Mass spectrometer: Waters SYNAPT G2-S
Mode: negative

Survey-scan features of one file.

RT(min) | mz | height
5.15 | 320.884 | 8.6e2
5.15 | 272.882 | 4.0e2
5.15 | 396.892 | 3.6e2
5.15 | 244.886 | 3.2e2
5.15 | 588.894 | 4.4e2
5.16 | 340.006 | 3.5e2
5.16 | 322.913 | 3.8e2
5.16 | 426.923 | 3.3e2
5.17 | 376.885 | 4.1e2
5.18 | 544.795 | 4.4e2
5.18 | 275.045 | 3.8e2
5.18 | 290.949 | 3.6e2
5.19 | 284.932 | 4.1e2
5.19 | 254.925 | 5.6e2
5.19 | 158.979 | 3.2e2
5.19 | 612.783 | 3.2e2
5.19 | 184.952 | 4.5e2
5.20 | 582.877 | 3.2e2
5.20 | 308.862 | 4.5e2
5.20 | 262.855 | 3.4e2
5.21 | 528.823 | 4.5e2
5.21 | 400.863 | 3.9e2
5.21 | 164.929 | 5.1e2
5.21 | 238.932 | 3.4e2
5.21 | 462.870 | 3.3e2
5.22 | 136.863 | 3.7e2
5.22 | 452.919 | 7.5e2
5.22 | 456.860 | 5.4e2
5.22 | 137.024 | 4.5e2
5.22 | 274.062 | 5.0e2
5.22 | 524.847 | 4.2e2
5.23 | 290.890 | 3.2e2
5.23 | 295.007 | 4.2e2
5.24 | 598.851 | 3.6e2
5.25 | 336.858 | 3.5e2
5.26 | 332.871 | 3.8e2
5.26 | 514.893 | 4.2e2
5.26 | 535.839 | 3.4e2
5.26 | 328.902 | 3.2e2
5.28 | 274.061 | 4.6e2
5.28 | 210.861 | 8.1e2
5.28 | 388.873 | 4.1e2
5.28 | 212.858 | 3.5e2
5.28 | 275.044 | 3.2e2
5.28 | 512.857 | 3.2e2
5.28 | 524.847 | 4.3e2
5.28 | 294.829 | 3.4e2
5.29 | 208.864 | 8.8e2
5.30 | 218.982 | 4.2e2
5.30 | 536.836 | 3.2e2
5.30 | 195.907 | 3.9e2
5.31 | 476.809 | 6.4e2
5.31 | 308.897 | 5.7e2
5.31 | 514.890 | 6.0e2
5.31 | 295.009 | 5.0e2
5.31 | 612.784 | 3.7e2
5.31 | 274.036 | 3.5e2
5.31 | 328.906 | 3.3e2
5.32 | 540.822 | 3.6e2
5.34 | 408.822 | 6.1e2
5.35 | 254.926 | 5.2e2
5.35 | 308.863 | 4.8e2
5.35 | 226.911 | 4.2e2
5.35 | 178.949 | 4.0e2
5.36 | 245.012 | 4.9e2
5.36 | 256.954 | 4.0e2
5.36 | 392.848 | 5.3e2
5.36 | 456.858 | 5.0e2
5.37 | 239.903 | 4.3e2
5.37 | 444.870 | 5.4e2
5.37 | 598.852 | 4.0e2
5.37 | 275.057 | 3.2e2
5.38 | 157.012 | 4.2e2
5.38 | 158.978 | 4.1e2
5.39 | 336.857 | 3.5e2
5.39 | 436.877 | 3.4e2
5.39 | 400.867 | 3.3e2
5.40 | 272.882 | 4.1e2
5.40 | 241.911 | 4.1e2
5.40 | 358.061 | 3.7e2
5.40 | 290.892 | 3.8e2
5.41 | 460.837 | 6.2e2
5.41 | 472.832 | 5.1e2
5.41 | 89.024 | 3.6e2
5.41 | 275.043 | 3.7e2
5.41 | 304.913 | 6.2e2
5.41 | 135.046 | 3.5e2
5.42 | 540.819 | 3.7e2
5.42 | 462.877 | 7.2e2
5.43 | 368.890 | 5.6e2
5.43 | 137.025 | 3.4e2
5.43 | 372.986 | 6.7e2
5.43 | 332.871 | 3.2e2
5.44 | 206.973 | 5.6e2
5.44 | 300.905 | 3.9e2
5.44 | 460.838 | 3.8e2
5.45 | 446.904 | 6.0e2
5.45 | 528.825 | 3.8e2
5.45 | 275.045 | 3.8e2
5.45 | 144.959 | 4.2e2
5.45 | 230.955 | 3.6e2
5.46 | 184.876 | 3.1e2
5.47 | 145.087 | 7.4e2
5.47 | 376.885 | 4.9e2
5.47 | 460.836 | 4.4e2
5.47 | 481.143 | 3.2e2
5.48 | 275.059 | 3.5e2
5.48 | 226.878 | 3.2e2
5.48 | 274.063 | 5.6e2
5.49 | 602.829 | 5.1e2
5.49 | 206.972 | 3.7e2
5.49 | 331.059 | 4.2e2
5.49 | 158.980 | 3.5e2
5.50 | 444.871 | 5.6e2
5.50 | 284.932 | 3.8e2
5.50 | 436.876 | 3.4e2
5.50 | 274.061 | 5.2e2
5.50 | 192.929 | 3.3e2
5.51 | 582.879 | 4.5e2
5.51 | 588.894 | 3.8e2
5.52 | 598.850 | 3.6e2
5.52 | 456.863 | 3.9e2
5.52 | 175.960 | 4.1e2
5.52 | 417.035 | 3.2e2
5.53 | 524.844 | 4.3e2
5.54 | 460.837 | 4.9e2
5.54 | 116.928 | 3.4e2
5.55 | 227.090 | 3.2e2
5.58 | 308.898 | 4.2e2
5.59 | 230.955 | 3.6e2
5.59 | 476.809 | 4.7e2
5.59 | 164.929 | 3.7e2
5.60 | 456.860 | 4.4e2
5.61 | 520.908 | 8.2e2
5.61 | 256.955 | 3.9e2
5.61 | 512.856 | 3.6e2
5.62 | 340.007 | 4.4e2
5.62 | 136.863 | 4.2e2
5.62 | 238.930 | 3.3e2
5.62 | 602.827 | 5.7e2
5.63 | 380.985 | 3.8e2
5.64 | 134.866 | 7.7e2
5.64 | 588.895 | 4.6e2
5.64 | 319.066 | 3.6e2
5.64 | 358.062 | 3.5e2
5.65 | 408.822 | 6.4e2
5.65 | 154.960 | 3.4e2
5.65 | 304.913 | 6.6e2
5.65 | 290.891 | 3.8e2
5.66 | 228.960 | 3.3e2
5.67 | 210.950 | 5.6e2
5.67 | 184.950 | 5.0e2
5.67 | 148.900 | 5.2e2
5.67 | 460.837 | 4.6e2
5.67 | 440.889 | 3.2e2
5.68 | 380.985 | 4.0e2
5.68 | 178.978 | 7.1e2
5.68 | 102.949 | 6.7e2
5.69 | 281.062 | 3.3e2
5.70 | 582.879 | 4.4e2
5.70 | 274.063 | 7.4e2
5.71 | 349.048 | 4.4e2
5.71 | 224.913 | 4.0e2
5.72 | 530.865 | 4.6e2
5.73 | 304.914 | 5.5e2
5.73 | 230.956 | 3.6e2
5.73 | 157.011 | 5.4e2
5.73 | 598.849 | 4.1e2
5.74 | 275.059 | 4.6e2
5.74 | 224.804 | 3.5e2
5.74 | 417.036 | 4.2e2
5.74 | 602.827 | 4.0e2
5.74 | 192.910 | 3.5e2
5.74 | 612.783 | 4.5e2
5.74 | 184.877 | 4.2e2
5.75 | 238.931 | 3.3e2
5.75 | 520.908 | 7.6e2
5.75 | 392.848 | 4.0e2
5.76 | 308.897 | 3.2e2
5.76 | 446.905 | 5.9e2
5.77 | 206.973 | 4.1e2
5.77 | 201.021 | 3.8e2
5.77 | 456.857 | 4.9e2
5.77 | 358.873 | 4.5e2
5.77 | 388.871 | 3.7e2
5.77 | 544.796 | 3.5e2
5.78 | 239.903 | 4.3e2
5.78 | 528.823 | 4.0e2
5.78 | 440.888 | 3.4e2
5.81 | 460.836 | 3.8e2
5.82 | 300.903 | 3.4e2
5.83 | 275.044 | 4.5e2
5.83 | 262.857 | 3.4e2
5.83 | 228.961 | 3.3e2
5.83 | 319.065 | 3.2e2
5.84 | 157.012 | 4.6e2
5.84 | 476.808 | 4.0e2
5.85 | 182.955 | 3.5e2
5.85 | 598.854 | 3.4e2
5.86 | 514.891 | 6.7e2
5.86 | 324.924 | 4.1e2
5.87 | 508.146 | 3.5e2
5.88 | 245.011 | 5.7e2
5.88 | 360.916 | 3.6e2
5.88 | 462.877 | 6.1e2
5.88 | 481.145 | 3.3e2
5.88 | 349.047 | 3.7e2
5.89 | 380.985 | 4.9e2
5.89 | 227.041 | 6.6e2
5.89 | 239.903 | 3.5e2
5.90 | 324.938 | 3.2e2
5.90 | 257.102 | 3.1e2
5.91 | 444.869 | 4.5e2
5.92 | 544.796 | 4.3e2
5.92 | 116.929 | 3.4e2
5.92 | 226.800 | 3.2e2
5.94 | 178.978 | 6.5e2
5.94 | 528.823 | 5.1e2
5.94 | 598.851 | 5.0e2
5.94 | 218.982 | 5.7e2
5.94 | 376.884 | 5.0e2
5.94 | 295.009 | 6.7e2
5.94 | 462.874 | 4.6e2
5.94 | 472.832 | 4.1e2
5.94 | 396.894 | 4.0e2
5.95 | 602.826 | 5.1e2
5.95 | 400.864 | 3.6e2
5.96 | 148.900 | 5.6e2
5.96 | 224.911 | 3.6e2
5.97 | 196.921 | 5.2e2
5.97 | 444.872 | 4.6e2
6.00 | 407.039 | 3.8e2
6.00 | 408.823 | 5.3e2
6.00 | 226.912 | 4.0e2
6.01 | 239.903 | 3.3e2
6.01 | 275.061 | 3.6e2
6.04 | 476.809 | 5.7e2
6.04 | 201.022 | 4.1e2
6.04 | 612.783 | 3.2e2
6.04 | 300.902 | 4.0e2
6.05 | 178.977 | 5.6e2
6.06 | 134.988 | 3.3e2
6.07 | 481.143 | 4.5e2
6.08 | 456.860 | 4.8e2
6.08 | 154.948 | 3.3e2
6.09 | 588.894 | 4.7e2
6.09 | 157.012 | 3.8e2
6.09 | 132.868 | 6.8e2
6.09 | 184.950 | 4.1e2
6.09 | 508.147 | 4.2e2
6.09 | 192.931 | 3.3e2
6.11 | 224.913 | 4.6e2
6.11 | 275.059 | 4.1e2
6.12 | 256.953 | 3.8e2
6.12 | 290.891 | 3.4e2
6.12 | 336.857 | 3.2e2
6.12 | 328.903 | 4.0e2
6.13 | 408.821 | 5.3e2
6.13 | 481.147 | 4.2e2
6.13 | 322.911 | 3.2e2
6.13 | 544.794 | 4.3e2
6.13 | 144.960 | 3.5e2
6.14 | 460.836 | 6.6e2
6.15 | 524.844 | 3.6e2
6.15 | 275.045 | 5.4e2
6.15 | 255.051 | 5.1e2
6.15 | 342.015 | 3.6e2
6.17 | 164.928 | 3.3e2
6.17 | 159.102 | 3.8e2
6.17 | 182.954 | 3.8e2
6.17 | 380.986 | 4.1e2
6.18 | 245.011 | 4.5e2
6.18 | 238.931 | 3.4e2
6.20 | 358.873 | 5.6e2
6.20 | 392.848 | 4.6e2
6.20 | 472.831 | 3.5e2
6.21 | 430.836 | 3.4e2
6.21 | 388.873 | 3.4e2
6.21 | 476.810 | 4.1e2
6.22 | 324.863 | 4.5e2
6.22 | 308.897 | 3.9e2
6.22 | 300.902 | 3.6e2
6.23 | 426.922 | 3.3e2
6.23 | 192.929 | 3.2e2
6.23 | 612.782 | 3.2e2
6.24 | 440.887 | 3.2e2
6.27 | 444.870 | 4.8e2
6.28 | 319.065 | 4.6e2
6.28 | 342.016 | 4.0e2
6.28 | 598.852 | 3.9e2
6.29 | 520.908 | 7.3e2
6.29 | 226.911 | 4.3e2
6.30 | 417.034 | 3.5e2
6.31 | 462.876 | 5.8e2
6.31 | 333.029 | 4.6e2
6.31 | 544.796 | 3.2e2
6.32 | 602.827 | 4.5e2
6.32 | 324.865 | 4.9e2
6.34 | 195.906 | 3.2e2
6.34 | 254.924 | 5.5e2
6.34 | 349.048 | 4.5e2
6.35 | 446.904 | 6.3e2
6.35 | 167.065 | 3.9e2
6.35 | 444.877 | 4.0e2
6.36 | 275.059 | 3.7e2
6.36 | 182.954 | 5.0e2
6.36 | 342.016 | 4.6e2
6.37 | 460.835 | 5.0e2
6.38 | 304.913 | 6.7e2
6.38 | 389.988 | 3.4e2
6.39 | 456.859 | 4.8e2
6.40 | 598.851 | 3.3e2
6.40 | 670.815 | 3.2e2
6.41 | 238.931 | 4.4e2
6.41 | 144.959 | 3.4e2
6.42 | 476.809 | 4.6e2
6.42 | 275.059 | 3.6e2
6.43 | 520.910 | 9.1e2
6.43 | 388.872 | 3.9e2
6.44 | 340.007 | 5.0e2
6.44 | 602.826 | 4.7e2
6.44 | 306.918 | 3.3e2
6.45 | 184.026 | 4.2e2
6.45 | 472.827 | 3.9e2
6.45 | 358.060 | 3.4e2
6.45 | 368.889 | 5.3e2
6.45 | 210.950 | 4.8e2
6.45 | 328.903 | 3.9e2
6.46 | 333.025 | 3.7e2
6.47 | 582.878 | 4.6e2
6.47 | 322.912 | 3.3e2
6.50 | 558.309 | 6.0e2
6.50 | 239.902 | 3.2e2
6.52 | 558.303 | 5.7e2
6.52 | 489.193 | 3.2e2
6.52 | 528.821 | 3.9e2
6.52 | 249.965 | 3.6e2
6.53 | 300.902 | 4.1e2
6.53 | 324.862 | 3.9e2
6.54 | 276.895 | 3.4e2
6.54 | 430.839 | 4.3e2
6.55 | 331.059 | 6.0e2
6.55 | 396.891 | 3.6e2
6.57 | 392.849 | 4.0e2
6.57 | 188.933 | 3.6e2
6.57 | 400.862 | 3.2e2
6.58 | 524.848 | 3.7e2
6.58 | 224.915 | 3.5e2
6.58 | 228.962 | 3.3e2
6.58 | 192.929 | 3.2e2
6.59 | 602.824 | 3.8e2
6.59 | 392.852 | 3.7e2
6.60 | 358.061 | 3.8e2
6.60 | 588.896 | 4.4e2
6.61 | 508.148 | 3.4e2
6.61 | 598.852 | 3.3e2
6.61 | 244.888 | 3.2e2
6.61 | 158.979 | 4.3e2
6.61 | 175.959 | 3.9e2
6.61 | 304.913 | 7.1e2
6.61 | 292.985 | 5.3e2
6.62 | 376.884 | 4.3e2
6.63 | 340.834 | 5.7e2
6.65 | 255.051 | 5.1e2
6.66 | 218.983 | 4.3e2
6.66 | 534.840 | 7.2e2
6.68 | 157.012 | 4.1e2
6.68 | 144.960 | 3.2e2
6.69 | 164.928 | 4.1e2
6.69 | 89.024 | 3.5e2
6.69 | 136.863 | 3.7e2
6.69 | 340.976 | 3.7e2
6.70 | 275.065 | 4.4e2
6.70 | 272.882 | 5.2e2
6.70 | 508.145 | 4.3e2
6.70 | 408.822 | 4.3e2
6.70 | 358.061 | 4.1e2
6.71 | 460.837 | 4.8e2
6.71 | 224.913 | 3.8e2
6.71 | 333.030 | 3.6e2
6.71 | 93.035 | 3.8e2
6.74 | 358.873 | 5.3e2
6.74 | 528.824 | 4.0e2
6.74 | 238.931 | 3.7e2
6.74 | 224.803 | 3.2e2
6.75 | 342.015 | 3.7e2
6.77 | 392.849 | 4.5e2
6.77 | 392.910 | 3.3e2
6.77 | 227.090 | 3.2e2
6.78 | 514.282 | 3.6e2
6.79 | 430.838 | 3.5e2
6.80 | 284.932 | 3.5e2
6.80 | 264.879 | 3.3e2
6.81 | 602.828 | 6.1e2
6.81 | 300.902 | 4.7e2
6.81 | 292.985 | 3.8e2
6.81 | 489.194 | 3.6e2
6.81 | 256.955 | 3.2e2
6.81 | 340.007 | 6.4e2
6.81 | 524.847 | 3.2e2
